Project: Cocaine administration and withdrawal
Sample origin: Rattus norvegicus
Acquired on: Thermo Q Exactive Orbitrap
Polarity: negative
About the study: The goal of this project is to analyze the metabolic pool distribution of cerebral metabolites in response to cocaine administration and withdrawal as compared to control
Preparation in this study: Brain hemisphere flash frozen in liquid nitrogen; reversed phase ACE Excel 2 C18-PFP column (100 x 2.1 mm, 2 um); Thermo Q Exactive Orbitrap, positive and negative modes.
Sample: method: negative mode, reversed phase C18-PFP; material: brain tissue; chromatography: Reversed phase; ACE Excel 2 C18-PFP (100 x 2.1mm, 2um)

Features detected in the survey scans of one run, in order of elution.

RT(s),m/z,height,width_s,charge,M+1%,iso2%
45,664.8,8.0e3,3,-,-,-
45,99.1,6.0e3,2,-,-,-
45,875.4,5.7e3,3,-,-,-
45,207.9,3.2e4,3,-,-,-
45,456.0,3.1e4,2,1,11,11
45,444.0,1.9e4,3,-,-,-
45,697.0,1.9e4,2,1,46,-
45,423.2,1.4e4,2,-,-,-
45,992.0,1.0e4,2,-,-,-
45,313.2,7.7e3,3,-,-,-
45,226.0,7.6e3,4,-,-,-
45,434.9,6.8e3,2,-,-,-
45,206.3,6.2e3,3,-,-,-
45,761.1,6.2e3,3,-,-,-
45,768.0,6.0e3,3,-,-,-
45,752.9,5.9e3,3,-,-,-
46,129.0,3.0e4,2,-,-,-
46,561.9,1.4e4,3,-,-,-
46,350.0,6.8e3,3,-,-,-
46,291.2,5.8e3,3,-,-,-
46,845.0,2.5e4,2,1,43,-
46,362.1,2.4e4,2,1,36,-
46,283.1,1.5e4,3,-,-,-
46,948.2,9.4e3,3,-,-,-
46,158.1,3.2e4,2,-,-,-
46,484.9,1.7e4,2,1,38,14
46,159.1,9.1e3,3,-,-,-
47,606.0,3.6e4,2,1,31,13
47,174.1,3.1e4,2,-,-,-
47,225.1,1.7e4,4,-,-,-
47,233.1,1.7e4,3,1,22,-
47,378.2,5.9e3,3,-,-,-
47,365.1,2.2e4,5,-,-,-
47,188.1,1.0e4,4,-,-,-
47,538.2,8.6e3,5,1,41,-
47,374.1,7.4e3,3,-,-,-
47,659.2,6.8e3,6,-,-,-
48,144.1,2.6e4,2,-,-,-
48,278.2,1.8e4,2,1,19,-
48,372.1,1.6e4,2,1,22,-
48,648.0,1.2e4,4,1,63,-
48,367.1,1.2e4,5,-,-,-
48,527.1,1.1e4,3,-,-,-
48,420.0,6.3e3,2,-,-,-
48,242.2,5.8e3,4,-,-,-
48,160.1,3.0e4,2,-,-,-
48,413.9,2.4e4,2,1,21,-
48,251.2,2.0e4,2,-,-,-
48,274.2,1.3e4,2,-,-,-
48,259.2,1.1e4,2,-,-,-
48,532.0,1.1e4,2,1,45,-
48,605.2,1.0e4,7,-,-,-
48,528.0,1.0e4,2,-,-,-
48,196.1,1.0e4,2,-,-,-
48,469.2,9.6e3,3,-,-,-
48,610.2,8.6e3,2,1,26,-
48,448.2,7.9e3,3,-,-,-
48,706.1,7.4e3,3,-,-,-
48,531.3,7.0e3,3,-,-,-
48,470.1,6.2e3,3,-,-,-
48,767.1,6.2e3,2,-,-,-
48,449.3,5.6e3,2,-,-,-
49,756.7,2.1e4,3,1,39,-
49,239.2,1.9e4,2,1,22,-
49,506.3,1.6e4,4,-,-,-
49,351.0,1.3e4,2,-,-,-
49,187.2,1.2e4,4,-,-,-
49,407.4,9.4e3,1,-,-,-
49,267.1,9.0e3,2,1,18,22
49,228.1,6.2e3,5,-,-,-
49,296.2,5.9e3,2,-,-,-
49,216.2,5.8e3,5,-,-,-
49,346.2,5.7e3,2,-,-,-
49,658.1,2.1e4,7,-,-,-
49,426.4,1.0e4,2,-,-,-
49,305.1,8.3e3,3,-,-,-
49,217.1,7.2e3,2,-,-,-
50,335.2,2.7e4,3,-,-,-
50,839.2,8.9e3,2,-,-,-
50,691.2,6.9e3,3,-,-,-
50,86.1,5.8e3,2,-,-,-
50,85.0,5.8e3,3,-,-,-
50,601.2,2.0e4,5,1,37,16
50,771.1,1.4e4,3,1,37,13
50,396.1,7.3e3,1,1,25,-
50,132.1,7.0e3,3,-,-,-
50,130.1,6.7e3,3,-,-,-
50,385.2,5.6e3,4,-,-,-
50,256.2,2.1e4,4,1,24,-
50,383.2,1.8e4,4,-,-,-
50,844.9,8.8e3,3,-,-,-
50,201.1,7.1e3,3,-,-,-
50,760.0,6.9e3,3,1,40,-
51,892.9,3.1e4,2,1,40,12
51,181.1,8.9e3,4,-,-,-
52,700.1,1.7e4,2,1,72,20
52,620.0,1.0e4,2,1,24,-
52,325.2,6.3e3,4,1,23,-
52,238.1,6.3e3,2,-,-,-
53,266.1,1.2e4,2,1,26,-
53,194.1,1.0e4,5,-,-,-
53,292.2,9.3e3,3,1,31,-
53,174.1,7.7e3,3,-,-,-
53,236.1,1.2e4,3,-,-,-
53,215.1,1.1e4,2,-,-,-
54,359.0,2.1e4,2,1,23,7
54,276.0,1.2e4,2,-,-,-
54,206.1,1.1e4,2,-,-,-
55,387.0,2.9e4,2,1,14,-
55,303.0,2.4e4,2,-,-,-
55,455.8,2.0e4,2,1,33,13
55,246.1,1.4e4,2,-,-,-
55,249.0,8.1e3,2,-,-,-
55,108.0,6.2e3,2,-,-,-
55,142.1,6.0e3,2,-,-,-
56,262.2,1.0e4,2,-,-,-
56,178.1,5.7e3,2,-,-,-
56,172.1,2.2e4,2,-,-,-
56,233.0,1.9e4,2,1,12,-
56,217.1,1.2e4,2,1,13,-
56,838.2,7.5e3,2,-,-,-
56,839.2,7.4e3,3,-,-,-
56,208.0,6.7e3,6,-,-,-
56,710.9,8.5e3,2,1,43,-
56,765.1,7.4e3,2,-,-,-
57,605.0,8.5e3,4,-,-,-
57,318.1,1.5e4,2,1,16,12
57,763.2,1.4e4,8,1,42,-
57,798.0,1.2e4,2,-,-,-
58,862.1,2.6e4,3,1,38,18
58,393.1,1.8e4,2,1,29,9
58,199.1,1.0e4,2,-,-,-
58,513.2,6.4e3,3,1,28,14
59,612.1,1.8e4,2,1,33,9
59,333.1,9.1e3,2,1,29,-
59,606.1,8.0e3,3,1,33,-
59,387.0,7.6e3,2,-,-,-
59,222.1,6.7e3,2,-,-,-
59,294.0,6.1e3,3,-,-,-
59,416.3,2.0e4,4,1,25,-
59,309.1,7.4e3,2,-,-,-
60,265.1,1.6e4,2,1,19,-
60,346.2,1.0e4,2,-,-,-
60,817.0,6.7e3,2,1,36,-
60,461.1,6.1e3,4,-,-,-
60,160.0,3.3e4,2,-,-,-
60,197.1,2.1e4,4,1,10,-
60,826.2,6.5e3,2,-,-,-
61,949.2,1.4e4,2,1,39,18
61,710.8,1.2e4,2,-,-,-
61,871.1,6.9e3,2,1,52,-
61,853.1,6.6e3,1,-,-,-
61,867.1,2.9e4,2,1,39,11
61,357.1,1.2e4,2,-,-,-
61,187.1,1.1e4,3,1,19,-
61,205.1,1.1e4,3,-,-,-
61,200.2,6.4e3,3,-,-,-
62,971.1,1.8e4,2,1,41,12
62,245.2,1.4e4,2,1,19,-
62,892.2,5.8e3,2,1,30,-
62,407.9,1.7e4,2,1,19,-
62,487.0,1.2e4,2,-,-,-
62,236.1,1.2e4,2,1,23,-
63,548.9,7.3e3,2,-,-,-
63,424.9,5.9e3,4,-,-,-
63,909.2,5.8e3,3,1,37,-
63,366.1,3.7e4,2,1,21,-
63,372.1,2.4e4,2,1,25,-
64,147.1,2.9e4,2,-,-,-
64,342.1,1.4e4,3,-,-,-
64,249.1,9.8e3,3,1,29,-
64,102.1,5.8e3,2,-,-,-
65,299.9,3.0e4,2,1,27,-
65,299.2,1.9e4,2,-,-,-
65,817.0,9.6e3,2,-,-,-
65,343.1,5.7e3,2,1,21,-
65,196.1,2.4e4,2,-,-,-
65,303.0,2.2e4,2,-,-,-
65,631.1,1.5e4,2,1,41,-
65,154.1,1.3e4,2,-,-,-
65,302.2,1.1e4,2,-,-,-
65,296.9,1.0e4,3,1,30,-
65,345.1,8.8e3,2,1,32,-
65,167.0,8.6e3,3,-,-,-
65,310.1,8.5e3,2,1,24,26
65,259.2,8.4e3,2,1,21,-
65,304.0,8.4e3,2,-,-,-
65,729.2,5.6e3,2,1,31,-
66,978.3,3.5e4,3,-,-,-
66,628.1,1.6e4,2,-,-,-
66,262.2,1.1e4,2,-,-,-
66,625.1,7.1e3,2,1,35,-
66,505.2,6.5e3,2,1,27,-
66,397.0,3.0e4,2,1,22,6
66,394.1,1.7e4,2,1,28,-
66,230.2,1.2e4,2,1,22,18
66,215.1,1.1e4,2,-,-,-
66,437.9,5.9e3,3,-,-,-
67,245.1,2.9e4,2,1,10,-
67,413.2,1.3e4,6,-,-,-
